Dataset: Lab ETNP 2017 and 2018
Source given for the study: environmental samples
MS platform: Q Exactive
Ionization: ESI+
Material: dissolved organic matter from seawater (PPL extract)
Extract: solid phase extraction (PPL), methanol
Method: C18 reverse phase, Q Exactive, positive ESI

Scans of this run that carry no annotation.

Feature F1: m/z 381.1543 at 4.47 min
| m/z | rel. int. |
|---|---|
| 363.1504 | 999 |
| 349.1389 | 984 |
| 317.1424 | 643 |
| 164.0704 | 566 |
| 243.1009 | 564 |
| 303.1266 | 483 |
| 345.1353 | 463 |
| 321.1400 | 452 |
| 331.1248 | 449 |
| 201.0913 | 421 |
| 299.1290 | 418 |
| 159.0804 | 404 |
| 285.1126 | 404 |
| 171.1169 | 399 |
| 257.1162 | 392 |
| 271.0975 | 386 |
| 211.1121 | 383 |
| 289.1126 | 381 |
| 271.1303 | 381 |
| 185.0963 | 370 |
| 196.0970 | 353 |
| 317.1078 | 350 |

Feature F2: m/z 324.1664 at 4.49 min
| m/z | rel. int. |
|---|---|
| 324.1674 | 999 |
| 292.1421 | 90 |
| 291.9832 | 65 |
| 306.1343 | 30 |
| 250.1295 | 28 |
| 306.2434 | 22 |
| 263.9881 | 19 |
| 246.1120 | 18 |
| 306.2071 | 17 |
| 274.1303 | 12 |
| 264.1241 | 12 |
| 306.1706 | 11 |
| 306.0985 | 10 |
| 278.1397 | 10 |
| 232.0977 | 9 |
| 274.1067 | 9 |
| 288.1243 | 8 |
| 204.1032 | 7 |
| 218.1189 | 7 |
| 161.0961 | 7 |
| 189.0917 | 7 |
| 235.9937 | 7 |

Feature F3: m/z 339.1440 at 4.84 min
| m/z | rel. int. |
|---|---|
| 339.1484 | 999 |
| 307.1281 | 682 |
| 321.1360 | 660 |
| 215.1063 | 584 |
| 261.1134 | 549 |
| 201.0910 | 535 |
| 275.1287 | 534 |
| 303.1232 | 511 |
| 173.0963 | 428 |
| 243.1025 | 419 |
| 293.1404 | 394 |
| 233.1152 | 382 |
| 262.1081 | 370 |
| 247.0945 | 369 |
| 257.1183 | 359 |
| 219.1004 | 353 |
| 279.1278 | 344 |
| 159.0806 | 334 |
| 229.1225 | 325 |
| 229.0864 | 322 |
| 187.1118 | 318 |
| 177.0908 | 317 |

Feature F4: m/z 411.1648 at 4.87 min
| m/z | rel. int. |
|---|---|
| 411.1679 | 999 |
| 393.1602 | 408 |
| 287.1285 | 387 |
| 375.1443 | 376 |
| 361.1310 | 363 |
| 333.1362 | 337 |
| 379.1495 | 328 |
| 255.1006 | 291 |
| 315.1240 | 280 |
| 231.1007 | 278 |
| 329.1392 | 267 |
| 347.1517 | 262 |
| 301.1102 | 261 |
| 227.1073 | 257 |
| 269.1177 | 255 |
| 273.1130 | 254 |
| 301.1418 | 248 |
| 173.0963 | 244 |
| 241.1232 | 240 |
| 333.0974 | 231 |
| 201.0910 | 229 |
| 185.0960 | 226 |

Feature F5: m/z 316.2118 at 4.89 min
| m/z | rel. int. |
|---|---|
| 316.2144 | 999 |
| 298.2016 | 353 |
| 102.0550 | 159 |
| 224.1643 | 137 |
| 156.1021 | 123 |
| 242.1751 | 81 |
| 284.1130 | 72 |
| 175.1115 | 61 |
| 81.0700 | 61 |
| 217.1216 | 60 |
| 193.0859 | 58 |
| 281.1392 | 58 |
| 189.1277 | 58 |
| 299.1137 | 57 |
| 239.0912 | 54 |
| 129.0910 | 54 |
| 147.1171 | 53 |
| 99.0439 | 52 |
| 225.1483 | 51 |
| 253.1077 | 50 |
| 107.0856 | 49 |
| 221.0811 | 49 |

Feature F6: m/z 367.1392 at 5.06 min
| m/z | rel. int. |
|---|---|
| 367.1342 | 999 |
| 243.1015 | 518 |
| 349.1267 | 515 |
| 349.1695 | 509 |
| 303.1253 | 447 |
| 335.1207 | 439 |
| 289.1082 | 434 |
| 321.1341 | 423 |
| 331.1551 | 422 |
| 229.1224 | 416 |
| 215.1063 | 401 |
| 201.0910 | 386 |
| 261.1127 | 384 |
| 257.1170 | 362 |
| 159.0807 | 341 |
| 229.0859 | 334 |
| 271.0976 | 322 |
| 335.1617 | 321 |
| 199.1120 | 315 |
| 185.0959 | 302 |
| 173.0958 | 295 |
| 317.1042 | 294 |

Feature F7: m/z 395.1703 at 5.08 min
| m/z | rel. int. |
|---|---|
| 395.1749 | 999 |
| 377.1657 | 829 |
| 363.1559 | 741 |
| 317.1403 | 640 |
| 257.1174 | 608 |
| 271.1319 | 588 |
| 271.0963 | 576 |
| 345.1373 | 574 |
| 299.1284 | 558 |
| 229.1221 | 536 |
| 243.1020 | 517 |
| 303.1263 | 501 |
| 313.1438 | 491 |
| 359.1496 | 486 |
| 185.0962 | 481 |
| 215.1073 | 473 |
| 157.1013 | 466 |
| 285.1489 | 439 |
| 227.1065 | 432 |
| 285.1132 | 429 |
| 199.1121 | 418 |
| 317.1030 | 412 |

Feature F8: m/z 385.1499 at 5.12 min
| m/z | rel. int. |
|---|---|
| 385.1461 | 999 |
| 289.1065 | 214 |
| 307.1176 | 209 |
| 261.1113 | 206 |
| 227.1031 | 176 |
| 325.1271 | 172 |
| 243.1023 | 152 |
| 201.0911 | 149 |
| 335.1124 | 148 |
| 247.0970 | 121 |
| 229.0859 | 121 |
| 145.0493 | 118 |
| 203.1064 | 118 |
| 349.1262 | 117 |
| 229.1217 | 117 |
| 127.0387 | 110 |
| 215.1075 | 110 |
| 231.1005 | 107 |
| 233.1168 | 107 |
| 195.0774 | 104 |
| 317.1018 | 102 |
| 275.1268 | 101 |

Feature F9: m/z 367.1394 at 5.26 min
| m/z | rel. int. |
|---|---|
| 367.1342 | 999 |
| 289.1077 | 572 |
| 318.1342 | 543 |
| 349.1271 | 543 |
| 261.1106 | 515 |
| 229.1219 | 513 |
| 243.1022 | 502 |
| 335.1202 | 489 |
| 303.1243 | 483 |
| 349.1675 | 425 |
| 271.0995 | 423 |
| 201.0915 | 417 |
| 243.1386 | 407 |
| 331.1546 | 407 |
| 215.1075 | 402 |
| 173.0960 | 398 |
| 154.0863 | 385 |
| 271.1292 | 384 |
| 275.1292 | 384 |
| 303.1601 | 372 |
| 229.0864 | 364 |
| 335.1647 | 351 |

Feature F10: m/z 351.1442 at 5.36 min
| m/z | rel. int. |
|---|---|
| 351.1462 | 999 |
| 333.1342 | 488 |
| 319.1243 | 377 |
| 333.1715 | 358 |
| 227.1066 | 353 |
| 273.1131 | 345 |
| 305.1390 | 338 |
| 287.1294 | 318 |
| 231.1009 | 314 |
| 185.0964 | 309 |
| 245.1175 | 308 |
| 291.1250 | 288 |
| 259.1308 | 279 |
| 255.1019 | 277 |
| 213.0913 | 268 |
| 173.0961 | 265 |
| 203.1063 | 257 |
| 217.1217 | 257 |
| 199.1120 | 250 |
| 187.1113 | 249 |
| 315.1592 | 244 |
| 171.1170 | 244 |

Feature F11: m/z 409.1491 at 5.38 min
| m/z | rel. int. |
|---|---|
| 409.1469 | 999 |
| 285.1132 | 491 |
| 345.1357 | 432 |
| 331.1190 | 431 |
| 299.1280 | 428 |
| 243.1019 | 405 |
| 377.1751 | 390 |
| 271.0971 | 388 |
| 313.1400 | 385 |
| 377.1210 | 358 |
| 313.1075 | 347 |
| 239.1071 | 337 |
| 215.1069 | 325 |
| 271.1310 | 313 |
| 391.1861 | 311 |
| 359.1550 | 300 |
| 363.1442 | 297 |
| 349.1275 | 296 |
| 257.1167 | 291 |
| 241.1232 | 288 |
| 391.1335 | 286 |
| 303.1235 | 283 |

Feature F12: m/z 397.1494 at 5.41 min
| m/z | rel. int. |
|---|---|
| 397.1439 | 999 |
| 273.1128 | 593 |
| 319.1183 | 560 |
| 301.1075 | 527 |
| 259.0949 | 460 |
| 365.1260 | 438 |
| 215.1070 | 425 |
| 361.1666 | 424 |
| 231.1013 | 421 |
| 333.1331 | 408 |
| 347.1140 | 391 |
| 189.0914 | 381 |
| 291.1219 | 381 |
| 173.0960 | 376 |
| 213.0916 | 376 |
| 245.1171 | 374 |
| 217.0860 | 364 |
| 379.1366 | 355 |
| 227.1069 | 343 |
| 287.0946 | 340 |
| 203.1062 | 328 |
| 287.1256 | 325 |

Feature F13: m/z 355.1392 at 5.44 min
| m/z | rel. int. |
|---|---|
| 277.1064 | 999 |
| 231.1023 | 740 |
| 217.0864 | 707 |
| 291.1239 | 654 |
| 189.0912 | 643 |
| 203.1066 | 629 |
| 259.0976 | 545 |
| 305.1025 | 531 |
| 245.0809 | 513 |
| 337.1295 | 500 |
| 175.0758 | 493 |
| 187.1121 | 475 |
| 323.1169 | 474 |
| 245.1181 | 473 |
| 263.0894 | 465 |
| 263.1287 | 460 |
| 249.1114 | 437 |
| 173.0958 | 433 |
| 259.1338 | 426 |
| 235.0968 | 426 |
| 309.1308 | 418 |
| 177.0910 | 410 |

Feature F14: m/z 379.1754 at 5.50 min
| m/z | rel. int. |
|---|---|
| 361.1684 | 999 |
| 301.1082 | 881 |
| 315.1592 | 827 |
| 343.1549 | 770 |
| 287.1292 | 712 |
| 255.1387 | 709 |
| 269.1181 | 682 |
| 283.1329 | 679 |
| 241.1222 | 677 |
| 255.1010 | 643 |
| 347.1584 | 637 |
| 361.1267 | 619 |
| 227.1072 | 613 |
| 347.1197 | 608 |
| 199.1124 | 601 |
| 329.1407 | 585 |
| 201.0906 | 582 |
| 183.1167 | 579 |
| 273.1122 | 566 |
| 157.1008 | 562 |
| 211.1115 | 535 |
| 301.1450 | 528 |

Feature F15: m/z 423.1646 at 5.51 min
| m/z | rel. int. |
|---|---|
| 423.1687 | 999 |
| 345.1344 | 504 |
| 391.1441 | 445 |
| 257.1167 | 405 |
| 359.1537 | 397 |
| 405.1524 | 367 |
| 327.1231 | 338 |
| 299.1279 | 333 |
| 253.1239 | 333 |
| 281.1171 | 308 |
| 271.1332 | 304 |
| 215.1064 | 301 |
| 95.0494 | 301 |
| 239.1088 | 277 |
| 105.0700 | 264 |
| 317.1396 | 260 |
| 363.1486 | 260 |
| 213.0910 | 257 |
| 285.1124 | 257 |
| 157.1018 | 256 |
| 373.1312 | 252 |
| 211.1120 | 248 |

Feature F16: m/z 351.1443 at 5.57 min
| m/z | rel. int. |
|---|---|
| 351.1466 | 999 |
| 319.1274 | 554 |
| 273.1133 | 537 |
| 333.1339 | 478 |
| 333.1717 | 428 |
| 245.1162 | 404 |
| 199.1118 | 403 |
| 227.1075 | 384 |
| 157.1013 | 372 |
| 185.0964 | 352 |
| 305.1396 | 342 |
| 287.1288 | 341 |
| 213.0912 | 335 |
| 291.1247 | 323 |
| 203.1064 | 319 |
| 231.1019 | 310 |
| 287.1641 | 307 |
| 171.1169 | 295 |
| 213.1269 | 279 |
| 173.0957 | 271 |
| 273.1483 | 266 |
| 255.1019 | 259 |

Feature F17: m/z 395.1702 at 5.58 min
| m/z | rel. int. |
|---|---|
| 395.1734 | 999 |
| 377.1604 | 801 |
| 299.1283 | 692 |
| 317.1390 | 661 |
| 257.1168 | 570 |
| 271.1316 | 519 |
| 363.1506 | 518 |
| 243.1021 | 466 |
| 345.1350 | 453 |
| 331.1569 | 430 |
| 285.1121 | 419 |
| 359.1475 | 418 |
| 173.0963 | 405 |
| 211.1119 | 399 |
| 201.0918 | 397 |
| 271.0995 | 396 |
| 243.1394 | 395 |
| 275.1287 | 394 |
| 171.1163 | 386 |
| 183.1169 | 375 |
| 229.1229 | 375 |
| 239.1076 | 365 |

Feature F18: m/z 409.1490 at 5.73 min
| m/z | rel. int. |
|---|---|
| 409.1431 | 999 |
| 391.1828 | 323 |
| 243.1018 | 297 |
| 285.1132 | 296 |
| 271.1331 | 290 |
| 215.1066 | 290 |
| 331.1184 | 264 |
| 313.1393 | 260 |
| 257.1177 | 257 |
| 271.0980 | 255 |
| 225.1285 | 254 |
| 391.1300 | 249 |
| 253.1238 | 247 |
| 239.1072 | 245 |
| 199.1118 | 245 |
| 313.1073 | 241 |
| 299.1286 | 240 |
| 173.0964 | 239 |
| 285.1494 | 226 |
| 317.1399 | 222 |
| 303.1237 | 219 |
| 227.1071 | 213 |

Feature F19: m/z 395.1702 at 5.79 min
| m/z | rel. int. |
|---|---|
| 377.1590 | 999 |
| 317.1394 | 969 |
| 229.1225 | 785 |
| 257.1172 | 784 |
| 363.1497 | 723 |
| 271.1335 | 703 |
| 299.1279 | 703 |
| 345.1364 | 629 |
| 197.0959 | 597 |
| 331.1545 | 595 |
| 211.1118 | 588 |
| 171.1170 | 584 |
| 239.1073 | 566 |
| 303.1233 | 565 |
| 285.1151 | 557 |
| 215.1068 | 545 |
| 359.1492 | 529 |
| 313.1439 | 510 |
| 335.1504 | 508 |
| 185.0957 | 506 |
| 201.0914 | 505 |
| 243.1381 | 505 |

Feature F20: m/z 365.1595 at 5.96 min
| m/z | rel. int. |
|---|---|
| 365.1620 | 999 |
| 347.1494 | 780 |
| 287.1286 | 670 |
| 227.1075 | 568 |
| 241.1223 | 494 |
| 259.1334 | 478 |
| 199.1114 | 456 |
| 333.1380 | 451 |
| 185.0959 | 445 |
| 301.1440 | 438 |
| 269.1172 | 424 |
| 305.1401 | 422 |
| 213.0914 | 413 |
| 157.1005 | 407 |
| 273.1133 | 405 |
| 245.1165 | 403 |
| 273.1464 | 392 |
| 173.0962 | 389 |
| 319.1546 | 380 |
| 171.1168 | 370 |
| 203.1068 | 348 |
| 217.1225 | 345 |

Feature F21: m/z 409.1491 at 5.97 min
| m/z | rel. int. |
|---|---|
| 345.1370 | 999 |
| 359.1517 | 770 |
| 257.1172 | 702 |
| 313.1442 | 686 |
| 377.1707 | 663 |
| 331.1231 | 633 |
| 285.1485 | 622 |
| 271.1335 | 618 |
| 299.1285 | 612 |
| 391.1818 | 609 |
| 331.1505 | 597 |
| 271.0981 | 584 |
| 373.1656 | 576 |
| 215.1070 | 557 |
| 243.1020 | 553 |
| 317.1393 | 551 |
| 289.1077 | 527 |
| 267.1385 | 521 |
| 313.1115 | 512 |
| 327.1591 | 507 |
| 211.1127 | 505 |
| 253.1229 | 505 |

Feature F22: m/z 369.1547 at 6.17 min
| m/z | rel. int. |
|---|---|
| 369.1495 | 999 |
| 291.1229 | 552 |
| 273.1124 | 537 |
| 231.1017 | 503 |
| 245.1174 | 469 |
| 259.0970 | 460 |
| 203.1068 | 418 |
| 319.1180 | 404 |
| 213.0916 | 402 |
| 217.0866 | 369 |
| 189.0911 | 353 |
| 351.1442 | 343 |
| 277.1075 | 334 |
| 185.0967 | 320 |
| 159.0805 | 309 |
| 263.1281 | 306 |
| 175.0758 | 301 |
| 199.0755 | 299 |
| 217.1229 | 299 |
| 157.1010 | 295 |
| 337.1308 | 291 |
| 249.1120 | 289 |

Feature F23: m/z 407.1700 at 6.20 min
| m/z | rel. int. |
|---|---|
| 407.1728 | 999 |
| 329.1389 | 553 |
| 389.1550 | 420 |
| 269.1170 | 365 |
| 283.1331 | 365 |
| 241.1211 | 340 |
| 301.1432 | 337 |
| 311.1281 | 316 |
| 343.1544 | 313 |
| 255.1012 | 307 |
| 357.1326 | 283 |
| 223.1129 | 282 |
| 315.1241 | 279 |
| 211.1127 | 279 |
| 145.1013 | 273 |
| 255.1380 | 246 |
| 227.1072 | 244 |
| 389.1975 | 242 |
| 347.1508 | 242 |
| 213.0914 | 240 |
| 375.1508 | 236 |
| 361.1655 | 234 |

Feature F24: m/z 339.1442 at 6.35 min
| m/z | rel. int. |
|---|---|
| 339.1414 | 999 |
| 321.1333 | 855 |
| 201.0913 | 749 |
| 261.1121 | 722 |
| 215.1076 | 692 |
| 173.0962 | 685 |
| 219.1015 | 614 |
| 233.1171 | 603 |
| 247.0953 | 508 |
| 191.1069 | 495 |
| 321.1703 | 462 |
| 159.0809 | 459 |
| 275.1284 | 449 |
| 133.1015 | 449 |
| 187.0754 | 439 |
| 289.1078 | 435 |
| 307.1193 | 433 |
| 205.0862 | 417 |
| 205.1223 | 417 |
| 229.0866 | 413 |
| 279.1249 | 405 |
| 187.1125 | 397 |

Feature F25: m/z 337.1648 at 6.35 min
| m/z | rel. int. |
|---|---|
| 337.1675 | 999 |
| 319.1550 | 793 |
| 305.1476 | 778 |
| 273.1493 | 573 |
| 259.1335 | 572 |
| 217.1221 | 558 |
| 231.1003 | 526 |
| 157.1015 | 524 |
| 301.1439 | 521 |
| 231.1375 | 506 |
| 199.1124 | 502 |
| 203.1068 | 494 |
| 171.1171 | 461 |
| 185.0964 | 459 |
| 259.0962 | 451 |
| 277.1413 | 449 |
| 217.0867 | 440 |
| 245.1177 | 438 |
| 245.1535 | 397 |
| 145.1013 | 386 |
| 159.1169 | 375 |
| 291.1595 | 374 |

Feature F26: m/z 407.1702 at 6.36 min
| m/z | rel. int. |
|---|---|
| 407.1739 | 999 |
| 329.1390 | 380 |
| 283.1333 | 378 |
| 389.1551 | 340 |
| 241.1227 | 322 |
| 375.1482 | 281 |
| 301.1443 | 274 |
| 311.1289 | 264 |
| 269.1181 | 254 |
| 297.1126 | 230 |
| 343.1552 | 230 |
| 227.1070 | 219 |
| 213.1277 | 209 |
| 315.1246 | 205 |
| 171.1169 | 203 |
| 297.1488 | 197 |
| 265.1225 | 191 |
| 213.0916 | 190 |
| 287.1287 | 188 |
| 173.0964 | 187 |
| 223.1122 | 187 |
| 361.1669 | 184 |

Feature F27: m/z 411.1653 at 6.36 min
| m/z | rel. int. |
|---|---|
| 411.1628 | 999 |
| 393.1516 | 510 |
| 333.1339 | 509 |
| 315.1237 | 486 |
| 188.9102 | 447 |
| 273.1129 | 440 |
| 213.0919 | 399 |
| 361.1292 | 388 |
| 379.1358 | 382 |
| 301.1078 | 378 |
| 287.1284 | 375 |
| 255.1024 | 360 |
| 229.1229 | 345 |
| 227.1078 | 343 |
| 315.1597 | 340 |
| 319.1182 | 335 |
| 259.1343 | 326 |
| 215.1066 | 319 |
| 231.1022 | 305 |
| 241.1230 | 305 |
| 201.0904 | 301 |
| 157.1013 | 300 |

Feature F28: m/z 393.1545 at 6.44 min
| m/z | rel. int. |
|---|---|
| 393.1508 | 999 |
| 255.1379 | 346 |
| 241.1223 | 338 |
| 227.1075 | 329 |
| 315.1554 | 325 |
| 315.1238 | 300 |
| 375.1848 | 275 |
| 287.1291 | 272 |
| 343.1555 | 260 |
| 255.1022 | 244 |
| 199.1111 | 241 |
| 283.1337 | 239 |
| 375.1366 | 239 |
| 301.1447 | 235 |
| 269.1520 | 232 |
| 297.1489 | 229 |
| 269.1176 | 218 |
| 329.1762 | 211 |
| 297.1124 | 201 |
| 361.1236 | 196 |
| 171.1171 | 188 |
| 183.1169 | 188 |

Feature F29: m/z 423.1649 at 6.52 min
| m/z | rel. int. |
|---|---|
| 423.1617 | 999 |
| 175.0079 | 672 |
| 81.0338 | 671 |
| 141.0547 | 483 |
| 285.1125 | 359 |
| 139.0306 | 353 |
| 345.1332 | 323 |
| 239.1077 | 301 |
| 299.1282 | 296 |
| 327.1599 | 287 |
| 317.1393 | 269 |
| 373.1257 | 234 |
| 313.1440 | 233 |
| 257.1185 | 227 |
| 285.1483 | 226 |
| 405.1461 | 220 |
| 189.0912 | 219 |
| 271.0990 | 217 |
| 327.1225 | 212 |
| 171.1165 | 210 |
| 225.1278 | 208 |
| 159.0803 | 206 |

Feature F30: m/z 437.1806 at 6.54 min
| m/z | rel. int. |
|---|---|
| 437.1856 | 999 |
| 359.1501 | 376 |
| 299.1277 | 358 |
| 313.1433 | 331 |
| 267.1388 | 324 |
| 387.1405 | 310 |
| 419.1671 | 284 |
| 341.1384 | 275 |
| 211.1121 | 274 |
| 281.1176 | 272 |
| 225.1278 | 271 |
| 345.1333 | 267 |
| 377.1613 | 260 |
| 327.1602 | 259 |
| 295.1329 | 256 |
| 95.0494 | 255 |
| 119.0857 | 251 |
| 405.1582 | 251 |
| 267.1016 | 245 |
| 257.1177 | 242 |
| 229.1229 | 234 |
| 271.1335 | 233 |

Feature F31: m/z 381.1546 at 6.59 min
| m/z | rel. int. |
|---|---|
| 381.1512 | 999 |
| 303.1229 | 585 |
| 257.1175 | 389 |
| 285.1486 | 386 |
| 215.1075 | 385 |
| 229.1224 | 369 |
| 243.1017 | 344 |
| 275.1283 | 299 |
| 345.1699 | 281 |
| 349.1294 | 280 |
| 303.1588 | 266 |
| 363.1424 | 264 |
| 285.1123 | 261 |
| 199.1123 | 260 |
| 331.1200 | 250 |
| 201.0914 | 248 |
| 229.0856 | 245 |
| 321.1349 | 244 |
| 331.1528 | 241 |
| 187.1116 | 240 |
| 271.1335 | 240 |
| 243.1379 | 237 |

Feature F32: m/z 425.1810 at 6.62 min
| m/z | rel. int. |
|---|---|
| 425.1852 | 999 |
| 329.1387 | 527 |
| 287.1281 | 504 |
| 347.1504 | 429 |
| 273.1115 | 422 |
| 301.1443 | 421 |
| 315.1232 | 416 |
| 375.1427 | 413 |
| 269.1177 | 408 |
| 199.1122 | 370 |
| 227.1085 | 359 |
| 255.1031 | 358 |
| 213.0915 | 344 |
| 305.1384 | 334 |
| 241.1217 | 318 |
| 259.1323 | 314 |
| 407.1688 | 312 |
| 245.1171 | 312 |
| 283.1324 | 310 |
| 333.1342 | 309 |
| 255.1384 | 307 |
| 135.0801 | 302 |

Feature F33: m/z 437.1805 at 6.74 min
| m/z | rel. int. |
|---|---|
| 437.1839 | 999 |
| 299.1277 | 437 |
| 327.1225 | 420 |
| 341.1381 | 320 |
| 405.1546 | 306 |
| 359.1485 | 287 |
| 345.1336 | 273 |
| 271.1333 | 267 |
| 313.1437 | 259 |
| 135.0804 | 258 |
| 211.1113 | 254 |
| 281.1182 | 254 |
| 95.0493 | 252 |
| 197.0968 | 251 |
| 215.1069 | 245 |
| 267.1387 | 242 |
| 229.1228 | 242 |
| 239.1074 | 242 |
| 267.1024 | 239 |
| 253.1228 | 238 |
| 387.1446 | 233 |
| 177.0910 | 232 |

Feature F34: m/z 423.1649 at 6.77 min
| m/z | rel. int. |
|---|---|
| 285.1129 | 999 |
| 215.1080 | 775 |
| 345.1700 | 746 |
| 95.0494 | 727 |
| 257.1180 | 723 |
| 345.1304 | 715 |
| 267.1384 | 715 |
| 299.1285 | 710 |
| 313.1437 | 702 |
| 313.1071 | 698 |
| 327.1535 | 677 |
| 201.0913 | 666 |
| 225.1277 | 656 |
| 327.1234 | 654 |
| 253.1225 | 651 |
| 331.1177 | 641 |
| 303.1230 | 611 |
| 391.1374 | 611 |
| 271.1331 | 609 |
| 359.1874 | 606 |
| 373.1697 | 606 |
| 363.1447 | 594 |

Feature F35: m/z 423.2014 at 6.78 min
| m/z | rel. int. |
|---|---|
| 423.2056 | 999 |
| 285.1132 | 738 |
| 257.1182 | 607 |
| 345.1316 | 582 |
| 405.1970 | 560 |
| 313.1439 | 530 |
| 281.1540 | 484 |
| 285.1486 | 461 |
| 299.1287 | 453 |
| 239.1080 | 443 |
| 331.1190 | 441 |
| 271.1329 | 439 |
| 135.0804 | 436 |
| 313.1074 | 436 |
| 201.0908 | 436 |
| 159.0804 | 434 |
| 119.0857 | 427 |
| 331.1523 | 411 |
| 229.1241 | 406 |
| 133.1014 | 406 |
| 299.1648 | 401 |
| 327.1597 | 399 |

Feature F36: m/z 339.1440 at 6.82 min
| m/z | rel. int. |
|---|---|
| 339.1418 | 999 |
| 261.1122 | 791 |
| 201.0915 | 682 |
| 247.0965 | 634 |
| 279.1233 | 629 |
| 173.0962 | 626 |
| 219.1012 | 602 |
| 187.0758 | 561 |
| 233.1170 | 560 |
| 321.1699 | 547 |
| 215.1067 | 546 |
| 159.0804 | 517 |
| 187.1114 | 477 |
| 229.0869 | 466 |
| 191.1065 | 453 |
| 261.1488 | 446 |
| 307.1189 | 428 |
| 201.1273 | 414 |
| 289.1379 | 414 |
| 205.0863 | 411 |
| 289.1073 | 406 |
| 243.1019 | 379 |

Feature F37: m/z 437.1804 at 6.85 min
| m/z | rel. int. |
|---|---|
| 437.1844 | 999 |
| 299.1285 | 330 |
| 341.1385 | 318 |
| 359.1490 | 299 |
| 405.1531 | 280 |
| 387.1401 | 267 |
| 173.0963 | 252 |
| 327.1595 | 250 |
| 253.1227 | 242 |
| 377.1595 | 238 |
| 107.0857 | 237 |
| 345.1339 | 227 |
| 225.1279 | 227 |
| 211.1122 | 216 |
| 119.0859 | 214 |
| 157.1013 | 214 |
| 121.0649 | 212 |
| 257.1172 | 208 |
| 267.1382 | 207 |
| 267.1014 | 207 |
| 241.1228 | 197 |
| 369.1334 | 197 |

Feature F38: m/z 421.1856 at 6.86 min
| m/z | rel. int. |
|---|---|
| 343.1555 | 999 |
| 389.1636 | 994 |
| 325.1432 | 907 |
| 283.1341 | 797 |
| 297.1488 | 781 |
| 403.1721 | 767 |
| 241.1239 | 751 |
| 301.1441 | 738 |
| 171.1169 | 737 |
| 225.1287 | 712 |
| 199.1124 | 708 |
| 371.1494 | 691 |
| 185.0962 | 690 |
| 95.0492 | 687 |
| 311.1270 | 686 |
| 157.1013 | 684 |
| 329.1403 | 644 |
| 109.0650 | 642 |
| 195.1171 | 629 |
| 311.1651 | 606 |
| 227.1073 | 596 |
| 255.1382 | 578 |

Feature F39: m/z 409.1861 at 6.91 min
| m/z | rel. int. |
|---|---|
| 409.1922 | 999 |
| 313.1438 | 735 |
| 331.1545 | 707 |
| 299.1283 | 508 |
| 285.1486 | 504 |
| 271.1335 | 500 |
| 257.1170 | 495 |
| 359.1494 | 494 |
| 391.1765 | 488 |
| 243.1386 | 487 |
| 225.1278 | 450 |
| 253.1231 | 448 |
| 317.1387 | 419 |
| 211.1115 | 417 |
| 215.1071 | 410 |
| 345.1700 | 404 |
| 285.1119 | 402 |
| 243.1018 | 386 |
| 107.0856 | 386 |
| 303.1226 | 383 |
| 349.1647 | 376 |
| 377.1609 | 363 |

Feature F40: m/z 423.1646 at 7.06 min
| m/z | rel. int. |
|---|---|
| 423.1584 | 999 |
| 327.1595 | 279 |
| 285.1165 | 255 |
| 285.1434 | 244 |
| 299.1278 | 231 |
| 345.1701 | 226 |
| 257.1171 | 211 |
| 387.1825 | 210 |
| 229.1223 | 201 |
| 373.1651 | 199 |
| 345.1340 | 198 |
| 225.1279 | 197 |
| 405.1981 | 194 |
| 313.1440 | 190 |
| 253.1226 | 188 |
| 331.1502 | 187 |
| 313.1065 | 185 |
| 121.0649 | 185 |
| 271.1332 | 184 |
| 281.1535 | 182 |
| 199.1123 | 182 |
| 239.1071 | 179 |

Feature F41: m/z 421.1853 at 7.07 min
| m/z | rel. int. |
|---|---|
| 343.1543 | 999 |
| 325.1433 | 866 |
| 283.1334 | 774 |
| 403.1722 | 712 |
| 297.1494 | 692 |
| 255.1381 | 610 |
| 311.1283 | 601 |
| 265.1227 | 560 |
| 371.1491 | 527 |
| 329.1400 | 509 |
| 119.0857 | 480 |
| 361.1650 | 477 |
| 215.1070 | 462 |
| 357.1708 | 442 |
| 389.1627 | 433 |
| 211.1120 | 431 |
| 375.1803 | 430 |
| 173.0965 | 427 |
| 241.1220 | 426 |
| 237.1278 | 425 |
| 251.1429 | 419 |
| 311.1650 | 416 |

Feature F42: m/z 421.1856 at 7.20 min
| m/z | rel. int. |
|---|---|
| 421.1909 | 999 |
| 343.1544 | 343 |
| 283.1335 | 314 |
| 325.1441 | 289 |
| 403.1730 | 277 |
| 389.1569 | 267 |
| 297.1492 | 264 |
| 109.0650 | 256 |
| 311.1281 | 252 |
| 173.0963 | 227 |
| 371.1499 | 223 |
| 241.1225 | 213 |
| 255.1390 | 207 |
| 107.0856 | 206 |
| 269.1177 | 202 |
| 227.1069 | 197 |
| 329.1395 | 195 |
| 265.1231 | 193 |
| 293.1179 | 192 |
| 213.0919 | 191 |
| 143.0857 | 190 |
| 237.1277 | 190 |

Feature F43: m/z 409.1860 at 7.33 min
| m/z | rel. int. |
|---|---|
| 331.1544 | 999 |
| 313.1443 | 941 |
| 271.1334 | 940 |
| 299.1283 | 934 |
| 391.1732 | 772 |
| 285.1492 | 681 |
| 211.1121 | 667 |
| 253.1228 | 667 |
| 359.1509 | 645 |
| 377.1606 | 642 |
| 317.1388 | 566 |
| 119.0857 | 549 |
| 229.1222 | 539 |
| 303.1586 | 539 |
| 285.1125 | 529 |
| 257.1179 | 510 |
| 189.0912 | 509 |
| 243.1393 | 501 |
| 183.1172 | 500 |
| 187.1129 | 500 |
| 157.1013 | 495 |
| 345.1707 | 478 |

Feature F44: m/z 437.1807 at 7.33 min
| m/z | rel. int. |
|---|---|
| 437.1783 | 999 |
| 239.1087 | 279 |
| 341.1743 | 264 |
| 171.1171 | 261 |
| 285.1130 | 261 |
| 359.1496 | 256 |
| 405.1542 | 254 |
| 299.1285 | 243 |
| 419.1688 | 242 |
| 187.1123 | 240 |
| 345.1337 | 237 |
| 131.0856 | 236 |
| 281.1173 | 233 |
| 387.1815 | 232 |
| 95.0492 | 229 |
| 327.1224 | 229 |
| 341.1380 | 228 |
| 123.0805 | 228 |
| 173.0963 | 226 |
| 257.1176 | 226 |
| 213.1276 | 224 |
| 135.0807 | 224 |

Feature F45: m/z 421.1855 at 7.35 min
| m/z | rel. int. |
|---|---|
| 421.1911 | 999 |
| 325.1436 | 288 |
| 297.1492 | 268 |
| 283.1333 | 265 |
| 255.1382 | 257 |
| 343.1554 | 255 |
| 241.1225 | 254 |
| 223.1122 | 236 |
| 371.1487 | 231 |
| 279.1382 | 226 |
| 269.1543 | 225 |
| 301.1436 | 224 |
| 173.0964 | 222 |
| 157.1015 | 222 |
| 199.1119 | 221 |
| 237.1282 | 218 |
| 135.0807 | 215 |
| 329.1745 | 214 |
| 269.1178 | 210 |
| 389.1610 | 208 |
| 315.1596 | 204 |
| 183.1170 | 204 |

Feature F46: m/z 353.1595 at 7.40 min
| m/z | rel. int. |
|---|---|
| 353.1570 | 999 |
| 173.0963 | 397 |
| 215.1070 | 393 |
| 233.1172 | 339 |
| 243.1021 | 338 |
| 275.1282 | 316 |
| 187.1120 | 298 |
| 201.0912 | 283 |
| 247.1333 | 277 |
| 293.1390 | 272 |
| 303.1228 | 260 |
| 335.1855 | 250 |
| 229.1226 | 246 |
| 335.1540 | 236 |
| 257.1175 | 235 |
| 261.1119 | 230 |
| 321.1339 | 215 |
| 159.0805 | 214 |
| 275.1640 | 212 |
| 119.0857 | 209 |
| 191.1078 | 201 |
| 133.1015 | 198 |

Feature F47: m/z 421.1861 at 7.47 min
| m/z | rel. int. |
|---|---|
| 421.1905 | 999 |
| 241.1229 | 341 |
| 343.1544 | 319 |
| 371.1487 | 293 |
| 283.1335 | 277 |
| 389.1586 | 277 |
| 403.1702 | 267 |
| 255.1373 | 266 |
| 325.1439 | 260 |
| 223.1118 | 239 |
| 361.1658 | 235 |
| 329.1389 | 234 |
| 297.1490 | 228 |
| 269.1179 | 222 |
| 237.1279 | 219 |
| 171.1171 | 216 |
| 107.0858 | 215 |
| 343.1915 | 205 |
| 157.1017 | 205 |
| 215.1075 | 205 |
| 315.1597 | 202 |
| 211.1121 | 200 |

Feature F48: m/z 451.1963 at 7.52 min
| m/z | rel. int. |
|---|---|
| 299.1275 | 999 |
| 145.1014 | 928 |
| 295.1328 | 915 |
| 267.1378 | 895 |
| 341.1394 | 863 |
| 313.1443 | 860 |
| 433.1851 | 774 |
| 355.1546 | 771 |
| 323.1639 | 763 |
| 177.0912 | 758 |
| 225.1282 | 749 |
| 161.0961 | 739 |
| 159.0807 | 737 |
| 175.0755 | 730 |
| 95.0492 | 719 |
| 159.1164 | 707 |
| 373.1651 | 701 |
| 327.1584 | 697 |
| 169.1011 | 686 |
| 401.1606 | 683 |
| 183.1174 | 681 |
| 185.0966 | 670 |

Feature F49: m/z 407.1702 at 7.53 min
| m/z | rel. int. |
|---|---|
| 407.1661 | 999 |
| 329.1383 | 296 |
| 241.1234 | 256 |
| 269.1193 | 240 |
| 229.1225 | 239 |
| 269.1523 | 238 |
| 375.1404 | 229 |
| 119.0853 | 221 |
| 357.1708 | 216 |
| 297.1133 | 215 |
| 255.1022 | 214 |
| 343.1907 | 208 |
| 287.1281 | 207 |
| 315.1230 | 200 |
| 283.1699 | 198 |
| 297.1482 | 197 |
| 199.1117 | 196 |
| 227.1073 | 193 |
| 389.1958 | 187 |
| 301.1436 | 186 |
| 329.1755 | 185 |
| 133.1014 | 183 |

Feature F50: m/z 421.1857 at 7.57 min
| m/z | rel. int. |
|---|---|
| 421.1903 | 999 |
| 343.1541 | 338 |
| 403.1699 | 293 |
| 241.1230 | 283 |
| 255.1382 | 264 |
| 283.1336 | 255 |
| 109.0647 | 252 |
| 329.1390 | 251 |
| 107.0859 | 232 |
| 269.1177 | 227 |
| 389.1616 | 222 |
| 227.1069 | 218 |
| 371.1495 | 212 |
| 177.0915 | 211 |
| 269.1534 | 206 |
| 297.1497 | 205 |
| 135.0807 | 199 |
| 311.1273 | 197 |
| 195.1165 | 193 |
| 301.1445 | 191 |
| 95.0858 | 187 |
| 201.0913 | 186 |

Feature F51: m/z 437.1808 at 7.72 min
| m/z | rel. int. |
|---|---|
| 437.1748 | 999 |
| 359.1859 | 244 |
| 299.1282 | 229 |
| 341.1750 | 212 |
| 405.1527 | 204 |
| 327.1221 | 199 |
| 157.1015 | 197 |
| 327.1598 | 187 |
| 95.0492 | 177 |
| 239.1071 | 176 |
| 359.1479 | 173 |
| 271.1333 | 172 |
| 159.0804 | 172 |
| 267.1382 | 171 |
| 145.1010 | 170 |
| 281.1185 | 170 |
| 215.1068 | 169 |
| 281.1543 | 167 |
| 213.1281 | 166 |
| 257.1178 | 162 |
| 241.1225 | 160 |
| 119.0858 | 158 |

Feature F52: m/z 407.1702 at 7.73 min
| m/z | rel. int. |
|---|---|
| 407.1676 | 999 |
| 283.1336 | 267 |
| 329.1758 | 247 |
| 269.1198 | 226 |
| 255.1380 | 219 |
| 241.1225 | 218 |
| 389.1954 | 201 |
| 297.1128 | 200 |
| 173.0956 | 197 |
| 161.0968 | 190 |
| 301.1440 | 183 |
| 119.0858 | 181 |
| 269.1544 | 179 |
| 311.1652 | 178 |
| 375.1436 | 178 |
| 197.1330 | 174 |
| 157.1013 | 173 |
| 213.1282 | 173 |
| 227.1072 | 171 |
| 315.1605 | 170 |
| 329.1386 | 168 |
| 389.1576 | 167 |

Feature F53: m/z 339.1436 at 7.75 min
| m/z | rel. int. |
|---|---|
| 339.1417 | 999 |
| 201.0914 | 138 |
| 219.1021 | 118 |
| 243.1379 | 111 |
| 261.1488 | 111 |
| 247.0961 | 110 |
| 215.1070 | 106 |
| 229.1224 | 99 |
| 173.0959 | 97 |
| 321.1701 | 97 |
| 261.1125 | 95 |
| 233.1162 | 95 |
| 307.1551 | 94 |
| 247.1335 | 87 |
| 187.1115 | 85 |
| 187.0757 | 84 |
| 159.1172 | 81 |
| 159.0808 | 80 |
| 289.1430 | 79 |
| 279.1237 | 77 |
| 307.1179 | 77 |
| 201.1278 | 74 |

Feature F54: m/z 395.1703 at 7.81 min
| m/z | rel. int. |
|---|---|
| 395.1674 | 999 |
| 257.1183 | 415 |
| 317.1389 | 406 |
| 215.1075 | 372 |
| 243.1021 | 369 |
| 271.1337 | 339 |
| 363.1421 | 328 |
| 285.1126 | 316 |
| 275.1286 | 309 |
| 335.1499 | 300 |
| 299.1280 | 298 |
| 299.1653 | 296 |
| 197.0959 | 289 |
| 229.1221 | 287 |
| 145.1013 | 287 |
| 289.1436 | 284 |
| 119.0857 | 275 |
| 317.1760 | 275 |
| 285.1483 | 273 |
| 345.1701 | 265 |
| 303.1587 | 255 |
| 201.0916 | 255 |

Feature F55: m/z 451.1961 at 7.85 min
| m/z | rel. int. |
|---|---|
| 451.2014 | 999 |
| 313.1443 | 231 |
| 95.0490 | 218 |
| 109.0650 | 200 |
| 341.1378 | 192 |
| 295.1329 | 182 |
| 145.1012 | 181 |
| 107.0858 | 180 |
| 199.1121 | 174 |
| 267.1380 | 172 |
| 253.1224 | 170 |
| 185.0962 | 168 |
| 401.1578 | 168 |
| 341.1761 | 164 |
| 157.1017 | 163 |
| 133.1016 | 160 |
| 225.1271 | 159 |
| 105.0700 | 157 |
| 187.1117 | 155 |
| 359.1496 | 154 |
| 373.2033 | 154 |
| 173.0965 | 150 |

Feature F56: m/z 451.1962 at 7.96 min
| m/z | rel. int. |
|---|---|
| 451.2025 | 999 |
| 419.1704 | 217 |
| 123.0806 | 202 |
| 109.0649 | 186 |
| 373.1636 | 180 |
| 169.1016 | 178 |
| 107.0855 | 175 |
| 281.1176 | 162 |
| 355.1535 | 160 |
| 253.1233 | 160 |
| 341.1384 | 158 |
| 313.1437 | 157 |
| 159.1171 | 154 |
| 93.0699 | 151 |
| 135.0805 | 151 |
| 185.0965 | 146 |
| 269.1183 | 146 |
| 201.0919 | 146 |
| 243.1384 | 146 |
| 121.1015 | 145 |
| 359.1487 | 143 |
| 227.1070 | 142 |

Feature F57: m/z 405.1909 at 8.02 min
| m/z | rel. int. |
|---|---|
| 405.1950 | 999 |
| 327.1598 | 310 |
| 267.1382 | 259 |
| 285.1485 | 257 |
| 355.1535 | 226 |
| 373.1650 | 202 |
| 145.1013 | 197 |
| 161.0963 | 195 |
| 253.1223 | 192 |
| 133.1014 | 190 |
| 299.1290 | 189 |
| 313.1428 | 188 |
| 345.1705 | 185 |
| 359.1849 | 183 |
| 281.1541 | 182 |
| 107.0855 | 179 |
| 225.1278 | 174 |
| 295.1330 | 172 |
| 299.1649 | 171 |
| 387.1779 | 171 |
| 387.2181 | 168 |
| 119.0854 | 168 |

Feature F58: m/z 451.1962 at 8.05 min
| m/z | rel. int. |
|---|---|
| 451.2006 | 999 |
| 341.1389 | 209 |
| 267.1388 | 173 |
| 253.1229 | 170 |
| 107.0856 | 170 |
| 419.1710 | 167 |
| 215.1064 | 160 |
| 391.1754 | 153 |
| 225.1275 | 150 |
| 171.1174 | 147 |
| 109.0650 | 145 |
| 239.1065 | 144 |
| 95.0493 | 143 |
| 313.1454 | 142 |
| 285.1492 | 141 |
| 119.0856 | 141 |
| 281.1538 | 140 |
| 81.0701 | 138 |
| 133.1007 | 137 |
| 373.1634 | 135 |
| 295.1331 | 134 |
| 341.1768 | 133 |

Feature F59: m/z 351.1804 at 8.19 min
| m/z | rel. int. |
|---|---|
| 273.1490 | 999 |
| 213.1275 | 672 |
| 319.1542 | 657 |
| 259.1335 | 629 |
| 287.1646 | 609 |
| 231.1378 | 600 |
| 301.1437 | 587 |
| 199.1121 | 580 |
| 171.1171 | 575 |
| 333.1696 | 554 |
| 231.1013 | 538 |
| 245.1538 | 531 |
| 95.0855 | 530 |
| 185.1323 | 518 |
| 255.1384 | 508 |
| 241.1234 | 505 |
| 119.0856 | 500 |
| 227.1428 | 493 |
| 157.1010 | 482 |
| 173.0963 | 452 |
| 145.1016 | 428 |
| 291.1587 | 424 |

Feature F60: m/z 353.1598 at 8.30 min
| m/z | rel. int. |
|---|---|
| 215.1069 | 999 |
| 275.1633 | 893 |
| 261.1130 | 886 |
| 119.0858 | 881 |
| 201.0912 | 835 |
| 275.1303 | 812 |
| 173.0956 | 810 |
| 229.1233 | 772 |
| 303.1603 | 740 |
| 201.1280 | 722 |
| 321.1379 | 718 |
| 257.1538 | 713 |
| 243.1379 | 700 |
| 293.1396 | 679 |
| 187.1122 | 653 |
| 243.1014 | 649 |
| 321.1707 | 646 |
| 159.1172 | 634 |
| 233.1176 | 631 |
| 175.1116 | 602 |
| 247.1324 | 589 |
| 191.1069 | 571 |

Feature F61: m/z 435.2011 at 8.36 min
| m/z | rel. int. |
|---|---|
| 435.2075 | 999 |
| 357.1707 | 261 |
| 417.1920 | 217 |
| 311.1658 | 209 |
| 297.1487 | 202 |
| 95.0491 | 200 |
| 187.1122 | 198 |
| 279.1378 | 176 |
| 145.1015 | 176 |
| 121.0650 | 175 |
| 93.0701 | 174 |
| 227.1073 | 171 |
| 157.1015 | 171 |
| 385.1641 | 167 |
| 149.0959 | 159 |
| 183.1167 | 158 |
| 109.0647 | 158 |
| 255.1386 | 158 |
| 119.0858 | 157 |
| 173.0963 | 156 |
| 283.1324 | 156 |
| 107.0856 | 156 |

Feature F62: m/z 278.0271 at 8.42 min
| m/z | rel. int. |
|---|---|
| 231.9951 | 999 |
| 250.0060 | 889 |
| 255.0111 | 198 |
| 246.1140 | 108 |
| 218.1191 | 94 |
| 169.0862 | 78 |
| 273.0226 | 74 |
| 213.9843 | 72 |
| 246.1499 | 71 |
| 218.0825 | 70 |
| 95.0857 | 65 |
| 190.0862 | 58 |
| 91.8663 | 47 |
| 158.1056 | 47 |
| 260.1366 | 42 |
| 237.1480 | 39 |
| 105.0701 | 39 |
| 114.8798 | 38 |
| 133.1013 | 38 |
| 107.0854 | 37 |
| 232.1773 | 36 |
| 94.9920 | 32 |

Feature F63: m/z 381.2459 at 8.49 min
| m/z | rel. int. |
|---|---|
| 381.2459 | 999 |
| 93.0700 | 167 |
| 81.0701 | 165 |
| 105.0700 | 150 |
| 121.1013 | 148 |
| 177.1271 | 134 |
| 119.0854 | 127 |
| 95.0856 | 126 |
| 107.0855 | 123 |
| 133.1012 | 114 |
| 121.0647 | 104 |
| 289.1435 | 104 |
| 79.0545 | 103 |
| 109.0648 | 103 |
| 229.1215 | 97 |
| 157.1012 | 95 |
| 243.1381 | 93 |
| 303.1591 | 93 |
| 331.1537 | 91 |
| 159.1172 | 90 |
| 171.1167 | 89 |
| 147.0803 | 85 |
